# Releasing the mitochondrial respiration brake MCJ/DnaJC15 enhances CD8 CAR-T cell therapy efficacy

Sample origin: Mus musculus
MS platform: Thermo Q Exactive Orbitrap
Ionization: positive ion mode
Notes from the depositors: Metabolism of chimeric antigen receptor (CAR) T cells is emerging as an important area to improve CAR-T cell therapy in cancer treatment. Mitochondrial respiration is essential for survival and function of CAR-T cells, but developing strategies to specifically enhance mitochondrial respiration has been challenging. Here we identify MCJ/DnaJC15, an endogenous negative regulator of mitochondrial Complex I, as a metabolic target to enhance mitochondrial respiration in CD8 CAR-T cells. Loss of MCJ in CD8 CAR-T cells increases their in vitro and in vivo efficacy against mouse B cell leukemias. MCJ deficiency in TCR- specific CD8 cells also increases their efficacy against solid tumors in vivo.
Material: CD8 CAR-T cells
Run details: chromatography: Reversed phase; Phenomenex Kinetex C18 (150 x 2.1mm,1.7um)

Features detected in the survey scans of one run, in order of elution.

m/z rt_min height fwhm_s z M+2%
157.998 0.02 5.7e4 2 - -
119.029 0.03 4.1e4 2 - -
70.514 0.03 4.6e4 2 - -
77.999 0.04 4.2e5 23 - -
131.974 0.04 3.1e5 26 - -
68.993 0.05 3.1e5 1 - -
99.014 0.05 5.4e5 6 - -
112.018 0.06 4.7e5 1 - -
112.520 0.06 4.5e4 3 - -
157.999 0.08 5.5e4 6 - -
119.029 0.08 4.0e4 6 - -
78.999 0.09 4.4e4 6 - -
71.029 0.09 4.0e4 2 - -
112.018 0.10 5.5e5 29 - -
159.969 0.10 5.1e5 12 - -
92.504 0.11 4.1e4 19 - -
101.012 0.11 3.9e4 11 - -
202.078 0.12 8.2e5 4 - -
100.510 0.12 6.3e5 22 - -
176.013 0.12 7.5e5 5 - -
158.008 0.12 4.5e4 2 - -
171.102 0.12 4.0e4 1 - -
173.030 0.14 9.8e5 4 - -
70.514 0.15 4.4e4 8 - -
157.999 0.16 4.4e4 7 - -
99.014 0.16 3.9e5 2 - -
112.520 0.16 4.9e4 6 - -
173.030 0.18 9.7e5 9 - -
112.520 0.19 5.2e4 11 - -
101.012 0.19 3.8e4 7 - -
176.013 0.20 7.7e5 4 - -
157.999 0.20 4.6e4 5 - -
111.020 0.20 1.1e6 9 - -
202.078 0.20 8.5e5 9 - -
90.507 0.21 7.3e5 11 - -
157.999 0.21 5.1e4 7 - -
119.029 0.21 3.7e4 4 - -
176.013 0.25 7.3e5 1 - -
241.884 0.25 6.1e4 27 - -
226.954 0.26 3.6e4 20 - -
99.014 0.26 3.9e5 9 - -
82.022 0.28 1.3e5 5 - -
159.969 0.30 4.0e5 2 - -
83.038 0.30 9.8e4 9 - -
90.507 0.33 5.6e5 2 - -
157.999 0.34 5.0e4 2 - -
99.014 0.34 3.7e5 14 - -
143.040 0.35 1.1e6 25 - -
202.078 0.35 8.5e5 7 - -
159.969 0.35 4.3e5 15 - -
157.999 0.35 5.6e4 16 - -
357.473 0.35 3.8e4 9 - -
90.507 0.35 5.8e5 2 - -
112.520 0.36 3.8e4 4 - -
303.884 0.37 8.9e4 22 - -
184.961 0.38 6.4e4 28 - -
173.030 0.38 9.6e5 6 - -
149.956 0.38 1.2e5 22 - -
111.020 0.39 1.1e6 7 - -
90.507 0.39 6.5e5 8 - -
236.939 0.39 1.2e5 25 - -
254.949 0.39 4.1e4 24 - -
114.972 0.39 1.6e5 29 - -
275.889 0.40 5.5e4 22 - -
101.012 0.40 3.7e4 10 - -
112.520 0.41 4.8e4 4 - -
102.034 0.41 9.7e5 17 - -
74.096 0.41 2.0e5 26 - -
111.020 0.42 1.0e6 1 - -
83.038 0.42 9.8e4 9 - -
204.967 0.42 6.8e4 20 - -
361.616 0.42 4.0e4 8 - -
156.966 0.42 1.7e5 29 - -
70.013 0.44 9.9e5 26 - -
173.030 0.44 9.0e5 3 - -
158.005 0.44 1.1e5 1 - -
158.965 0.44 4.1e4 4 - -
111.020 0.45 1.1e6 8 - -
117.935 0.45 3.8e4 26 - -
102.034 0.46 9.5e5 3 - -
202.078 0.46 8.4e5 1 - -
159.962 0.46 7.3e4 23 - -
91.028 0.48 2.1e5 20 - -
105.016 0.48 3.6e4 4 - -
148.977 0.49 2.0e5 28 - -
282.910 0.49 9.5e4 27 - -
74.033 0.49 3.7e4 4 - -
102.034 0.50 9.9e5 5 - -
187.960 0.50 4.7e4 21 - -
227.983 0.50 5.2e4 18 - -
176.972 0.51 3.4e5 28 - -
83.039 0.53 5.5e4 2 - -
350.946 0.53 5.2e4 1 - -
538.873 0.53 5.1e4 1 - -
336.268 0.53 4.5e4 1 - -
100.510 0.53 5.5e5 8 - -
90.009 0.53 3.6e5 11 - -
333.258 0.53 2.3e5 2 - -
544.410 0.53 1.9e5 2 - -
345.265 0.53 1.8e5 2 - -
